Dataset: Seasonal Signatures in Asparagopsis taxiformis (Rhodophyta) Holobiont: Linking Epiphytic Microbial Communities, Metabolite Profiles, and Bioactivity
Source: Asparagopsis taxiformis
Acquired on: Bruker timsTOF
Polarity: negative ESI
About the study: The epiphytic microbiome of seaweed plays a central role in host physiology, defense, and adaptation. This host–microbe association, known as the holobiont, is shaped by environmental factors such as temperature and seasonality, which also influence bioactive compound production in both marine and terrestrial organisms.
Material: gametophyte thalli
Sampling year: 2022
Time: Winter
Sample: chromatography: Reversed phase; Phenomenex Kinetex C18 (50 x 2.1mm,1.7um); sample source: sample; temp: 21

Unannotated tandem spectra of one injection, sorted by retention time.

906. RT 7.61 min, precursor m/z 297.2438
tall, 50-100%:
297.244
short, 0-15%:
167.145

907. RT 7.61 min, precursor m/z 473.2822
tall, 50-100%:
473.284
medium, 15-50%:
126.905

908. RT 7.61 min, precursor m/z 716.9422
tall, 50-100%:
126.905

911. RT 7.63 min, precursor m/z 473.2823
tall, 50-100%:
473.283	126.904

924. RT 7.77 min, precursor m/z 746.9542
tall, 50-100%:
126.905

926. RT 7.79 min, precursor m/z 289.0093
tall, 50-100%:
126.905
medium, 15-50%:
289.007

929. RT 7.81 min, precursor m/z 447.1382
tall, 50-100%:
126.905

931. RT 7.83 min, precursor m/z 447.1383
tall, 50-100%:
126.905

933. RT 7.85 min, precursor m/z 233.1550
tall, 50-100%:
233.156

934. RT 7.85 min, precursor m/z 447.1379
tall, 50-100%:
126.906

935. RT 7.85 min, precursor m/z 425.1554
tall, 50-100%:
126.905
medium, 15-50%:
345.012	365.165	347.001	186.939

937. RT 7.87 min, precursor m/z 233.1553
tall, 50-100%:
233.155

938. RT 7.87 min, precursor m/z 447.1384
tall, 50-100%:
126.905

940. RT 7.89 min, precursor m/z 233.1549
tall, 50-100%:
233.155

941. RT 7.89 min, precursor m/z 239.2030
tall, 50-100%:
239.200	221.068

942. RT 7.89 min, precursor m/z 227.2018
tall, 50-100%:
227.203
medium, 15-50%:
188.938

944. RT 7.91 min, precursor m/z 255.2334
tall, 50-100%:
255.233
medium, 15-50%:
255.222

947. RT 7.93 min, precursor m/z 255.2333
tall, 50-100%:
255.232
short, 0-15%:
245.550

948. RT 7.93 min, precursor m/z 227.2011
tall, 50-100%:
227.201

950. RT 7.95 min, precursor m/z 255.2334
tall, 50-100%:
255.233
short, 0-15%:
210.146

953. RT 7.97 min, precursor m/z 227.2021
tall, 50-100%:
227.202
short, 0-15%:
219.491

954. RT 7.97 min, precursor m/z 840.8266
tall, 50-100%:
126.905

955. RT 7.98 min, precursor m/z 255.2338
tall, 50-100%:
255.233

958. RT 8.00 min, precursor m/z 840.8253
tall, 50-100%:
126.905

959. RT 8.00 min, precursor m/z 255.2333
tall, 50-100%:
255.232

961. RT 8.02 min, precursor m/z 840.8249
tall, 50-100%:
126.905

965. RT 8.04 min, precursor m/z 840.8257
tall, 50-100%:
126.905

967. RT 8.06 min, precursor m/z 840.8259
tall, 50-100%:
126.905

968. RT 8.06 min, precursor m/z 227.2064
tall, 50-100%:
209.191

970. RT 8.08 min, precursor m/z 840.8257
tall, 50-100%:
126.905

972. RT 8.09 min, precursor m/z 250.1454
tall, 50-100%:
250.146

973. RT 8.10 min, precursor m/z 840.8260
tall, 50-100%:
126.905

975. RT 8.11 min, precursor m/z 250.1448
tall, 50-100%:
250.145

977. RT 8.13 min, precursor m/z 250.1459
tall, 50-100%:
250.145
short, 0-15%:
235.123

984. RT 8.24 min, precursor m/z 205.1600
tall, 50-100%:
205.160
short, 0-15%:
162.136

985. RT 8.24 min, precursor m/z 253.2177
tall, 50-100%:
253.217

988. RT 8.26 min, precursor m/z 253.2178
tall, 50-100%:
253.217

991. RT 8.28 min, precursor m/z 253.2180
tall, 50-100%:
253.217
short, 0-15%:
227.917

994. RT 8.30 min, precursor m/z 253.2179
tall, 50-100%:
253.217

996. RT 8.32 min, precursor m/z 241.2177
tall, 50-100%:
241.219

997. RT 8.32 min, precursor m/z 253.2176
tall, 50-100%:
253.217

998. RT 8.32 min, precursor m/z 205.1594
tall, 50-100%:
205.160
short, 0-15%:
189.128

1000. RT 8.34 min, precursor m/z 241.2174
tall, 50-100%:
241.218
short, 0-15%:
222.071

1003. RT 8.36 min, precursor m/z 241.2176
tall, 50-100%:
241.217
short, 0-15%:
223.204

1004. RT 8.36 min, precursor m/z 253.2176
tall, 50-100%:
253.218

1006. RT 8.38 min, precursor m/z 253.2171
tall, 50-100%:
253.218
short, 0-15%:
235.210

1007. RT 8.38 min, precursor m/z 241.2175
tall, 50-100%:
241.217
short, 0-15%:
185.191

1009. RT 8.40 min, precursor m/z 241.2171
tall, 50-100%:
241.218

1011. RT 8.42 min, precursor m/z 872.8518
tall, 50-100%:
126.905

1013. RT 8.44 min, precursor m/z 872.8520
tall, 50-100%:
126.905

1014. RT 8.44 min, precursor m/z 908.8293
tall, 50-100%:
126.905

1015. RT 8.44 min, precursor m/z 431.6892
tall, 50-100%:
431.689
medium, 15-50%:
349.768

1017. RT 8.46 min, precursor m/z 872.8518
tall, 50-100%:
126.905

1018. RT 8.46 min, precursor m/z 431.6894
tall, 50-100%:
431.687
short, 0-15%:
126.906

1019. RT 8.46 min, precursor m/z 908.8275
tall, 50-100%:
126.905

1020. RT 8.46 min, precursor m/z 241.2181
tall, 50-100%:
241.217

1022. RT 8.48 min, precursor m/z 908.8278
tall, 50-100%:
126.905

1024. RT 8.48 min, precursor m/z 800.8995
tall, 50-100%:
126.905

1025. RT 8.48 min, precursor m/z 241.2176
tall, 50-100%:
241.217

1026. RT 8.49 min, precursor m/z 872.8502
tall, 50-100%:
126.905

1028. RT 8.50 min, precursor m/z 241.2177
tall, 50-100%:
241.218

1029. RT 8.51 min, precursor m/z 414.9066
tall, 50-100%:
126.905	414.907

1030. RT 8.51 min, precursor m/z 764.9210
tall, 50-100%:
126.905

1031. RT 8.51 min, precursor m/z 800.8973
tall, 50-100%:
126.905
short, 0-15%:
288.777

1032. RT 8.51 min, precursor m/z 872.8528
tall, 50-100%:
126.905

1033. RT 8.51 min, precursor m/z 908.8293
tall, 50-100%:
126.905

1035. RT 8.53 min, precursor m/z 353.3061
tall, 50-100%:
353.307
medium, 15-50%:
335.297

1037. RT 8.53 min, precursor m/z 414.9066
tall, 50-100%:
414.905	126.905

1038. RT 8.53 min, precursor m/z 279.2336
tall, 50-100%:
279.232

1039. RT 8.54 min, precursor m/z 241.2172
tall, 50-100%:
241.218

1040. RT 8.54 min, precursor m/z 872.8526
tall, 50-100%:
126.905

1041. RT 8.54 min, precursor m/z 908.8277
tall, 50-100%:
126.905

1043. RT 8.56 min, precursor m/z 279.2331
tall, 50-100%:
279.235

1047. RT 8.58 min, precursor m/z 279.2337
tall, 50-100%:
279.234

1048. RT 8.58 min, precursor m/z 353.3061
tall, 50-100%:
353.309
short, 0-15%:
351.292

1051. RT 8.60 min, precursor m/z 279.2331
tall, 50-100%:
279.233

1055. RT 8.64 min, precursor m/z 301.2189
tall, 50-100%:
301.218
medium, 15-50%:
241.217

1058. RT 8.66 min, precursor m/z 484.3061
tall, 50-100%:
312.290

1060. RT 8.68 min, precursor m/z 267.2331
tall, 50-100%:
267.231

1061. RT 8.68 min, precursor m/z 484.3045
tall, 50-100%:
312.294	313.293	126.905
medium, 15-50%:
312.280

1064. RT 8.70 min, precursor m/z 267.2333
tall, 50-100%:
267.234

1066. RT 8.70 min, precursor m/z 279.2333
tall, 50-100%:
279.235

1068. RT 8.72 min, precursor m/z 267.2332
tall, 50-100%:
267.233

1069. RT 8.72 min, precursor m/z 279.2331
tall, 50-100%:
279.235

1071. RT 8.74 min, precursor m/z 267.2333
tall, 50-100%:
267.232

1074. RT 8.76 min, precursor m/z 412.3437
tall, 50-100%:
369.283

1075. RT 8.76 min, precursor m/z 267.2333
tall, 50-100%:
267.233
short, 0-15%:
206.164

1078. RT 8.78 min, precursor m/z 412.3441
tall, 50-100%:
329.294

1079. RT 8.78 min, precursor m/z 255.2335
tall, 50-100%:
255.231

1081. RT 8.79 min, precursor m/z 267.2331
tall, 50-100%:
267.233

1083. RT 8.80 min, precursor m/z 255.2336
tall, 50-100%:
255.232

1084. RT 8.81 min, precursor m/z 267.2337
tall, 50-100%:
267.233
short, 0-15%:
267.218

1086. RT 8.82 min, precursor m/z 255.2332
tall, 50-100%:
255.232

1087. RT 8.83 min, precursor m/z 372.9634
tall, 50-100%:
372.962

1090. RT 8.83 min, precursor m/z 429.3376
tall, 50-100%:
429.249

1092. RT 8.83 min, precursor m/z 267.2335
tall, 50-100%:
267.232

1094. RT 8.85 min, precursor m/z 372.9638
tall, 50-100%:
372.958

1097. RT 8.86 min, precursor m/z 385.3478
tall, 50-100%:
126.905

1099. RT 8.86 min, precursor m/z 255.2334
tall, 50-100%:
255.233

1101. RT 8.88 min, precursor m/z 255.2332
tall, 50-100%:
255.231

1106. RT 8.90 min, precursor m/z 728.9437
tall, 50-100%:
126.905
short, 0-15%:
255.234

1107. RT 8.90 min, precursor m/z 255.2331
tall, 50-100%:
255.233
short, 0-15%:
210.157

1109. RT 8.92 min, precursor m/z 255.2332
tall, 50-100%:
255.233
short, 0-15%:
237.223

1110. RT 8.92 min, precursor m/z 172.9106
tall, 50-100%:
154.948

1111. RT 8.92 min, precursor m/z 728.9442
tall, 50-100%:
126.905
short, 0-15%:
255.234

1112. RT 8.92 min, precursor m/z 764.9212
tall, 50-100%:
126.905

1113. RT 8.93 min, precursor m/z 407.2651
tall, 50-100%:
389.254	407.262
medium, 15-50%:
390.259
short, 0-15%:
391.256

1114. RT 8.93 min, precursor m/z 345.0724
tall, 50-100%:
126.905
medium, 15-50%:
345.073

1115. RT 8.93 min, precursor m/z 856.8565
tall, 50-100%:
126.905

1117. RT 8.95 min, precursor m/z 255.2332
tall, 50-100%:
255.233
short, 0-15%:
237.223

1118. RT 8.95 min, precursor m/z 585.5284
tall, 50-100%:
255.233
short, 0-15%:
256.237

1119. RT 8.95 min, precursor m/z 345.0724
tall, 50-100%:
126.905
medium, 15-50%:
345.073

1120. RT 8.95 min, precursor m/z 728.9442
tall, 50-100%:
126.905
medium, 15-50%:
255.232
short, 0-15%:
256.239

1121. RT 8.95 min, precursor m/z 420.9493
tall, 50-100%:
126.906	255.235	420.948

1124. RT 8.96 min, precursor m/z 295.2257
tall, 50-100%:
255.236

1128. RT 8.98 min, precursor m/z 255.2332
tall, 50-100%:
255.233
short, 0-15%:
237.221

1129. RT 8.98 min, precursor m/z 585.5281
tall, 50-100%:
255.233
short, 0-15%:
256.236

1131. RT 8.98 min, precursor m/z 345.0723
tall, 50-100%:
126.905
medium, 15-50%:
345.072
